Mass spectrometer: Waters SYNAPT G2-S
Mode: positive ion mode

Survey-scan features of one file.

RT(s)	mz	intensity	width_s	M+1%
181	114.959	8.5e1	6	-
182	130.978	1.6e2	14	-
182	148.040	1.1e2	10	-
183	103.008	5.0e2	6	-
183	229.142	4.5e2	37	-
183	157.085	3.0e2	8	-
184	195.913	6.8e2	62	-
184	131.004	4.6e2	15	-
184	196.907	1.5e2	8	-
184	201.074	1.4e2	12	-
186	236.939	2.8e2	6	-
186	181.934	1.9e2	12	-
186	190.946	1.6e2	8	-
186	105.034	1.2e2	8	-
186	258.887	9.6e1	8	-
187	282.224	1.4e2	7	-
187	192.067	1.3e2	8	-
187	184.968	1.3e2	6	-
187	177.967	1.0e2	15	-
187	224.899	6.3e1	7	-
188	195.089	2.5e2	16	-
188	235.171	1.8e2	6	-
188	193.930	1.2e2	15	-
188	123.056	1.2e2	23	-
188	181.071	1.1e2	9	-
189	230.890	2.2e2	20	-
189	110.976	1.3e2	8	-
189	141.936	1.2e2	11	-
189	275.888	1.2e2	17	-
189	127.978	7.8e1	5	-
190	152.071	6.4e2	38	-
190	141.983	2.3e2	17	-
190	165.091	1.4e2	12	-
191	104.009	3.3e2	53	-
191	180.986	2.6e2	18	-
191	121.019	1.8e2	15	-
191	183.113	1.7e2	27	-
191	212.920	1.5e2	12	-
191	174.128	1.3e2	13	-
191	158.073	1.1e2	8	-
